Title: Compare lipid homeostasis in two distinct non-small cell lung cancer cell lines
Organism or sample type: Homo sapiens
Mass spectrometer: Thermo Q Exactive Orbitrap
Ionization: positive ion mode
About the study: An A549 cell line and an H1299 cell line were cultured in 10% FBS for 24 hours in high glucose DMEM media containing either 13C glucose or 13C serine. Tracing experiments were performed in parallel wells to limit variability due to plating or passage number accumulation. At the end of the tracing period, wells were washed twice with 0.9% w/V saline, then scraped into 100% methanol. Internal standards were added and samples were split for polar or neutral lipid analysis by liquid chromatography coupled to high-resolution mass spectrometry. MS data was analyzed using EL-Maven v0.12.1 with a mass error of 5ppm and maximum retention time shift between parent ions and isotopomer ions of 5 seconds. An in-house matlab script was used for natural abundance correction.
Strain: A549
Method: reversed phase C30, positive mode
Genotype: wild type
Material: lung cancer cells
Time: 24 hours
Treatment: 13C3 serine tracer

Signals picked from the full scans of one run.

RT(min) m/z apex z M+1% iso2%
13.73 663.6396 1.1e6 - - -
13.84 762.6695 9.9e5 - - -
13.86 683.6109 4.0e6 - - -
13.95 739.5742 1.4e6 - - -
13.98 727.7117 1.2e6 - - -
13.98 895.6475 1.1e6 1 51 -
14.00 732.6609 9.0e6 1 49 14
14.00 760.6915 5.9e6 1 56 13
14.00 774.7072 3.7e6 1 48 -
14.00 729.6494 2.8e6 1 44 16
14.00 486.4298 1.2e6 1 34 6
14.05 739.5741 2.9e6 1 52 16
14.05 283.0975 1.3e6 - - -
14.13 477.4178 1.0e7 1 31 32
14.13 723.6005 1.0e7 - - -
14.13 432.3599 7.6e6 1 27 29
14.13 396.3832 2.6e6 1 26 3
14.13 454.3418 2.0e6 1 27 31
14.13 336.3256 1.6e6 1 19 -
14.13 666.5980 1.2e6 1 25 -
14.13 476.3974 1.0e6 - - -
14.13 709.6808 9.8e5 1 62 9
14.19 811.7033 2.3e6 - - -
14.20 739.5742 2.6e6 1 49 16
14.20 801.7189 9.7e5 - - -
14.23 760.6926 6.3e6 - - -
14.23 665.5941 2.5e6 - - -
14.23 578.3967 1.6e6 1 39 10
14.28 701.6188 1.6e8 - - -
14.28 681.6508 1.4e8 1 47 11
14.28 746.6768 1.3e8 1 51 14
14.28 703.6256 2.2e7 1 21 4
14.28 732.6613 1.3e7 1 53 13
14.28 723.6010 1.0e7 1 45 12
14.28 811.7034 8.7e6 1 53 18
14.28 760.6931 8.5e6 1 55 14
14.28 739.5744 6.9e6 1 45 14
14.28 791.7346 6.6e6 1 59 16
14.28 730.6821 6.0e6 1 48 -
14.28 774.7077 4.8e6 1 57 12
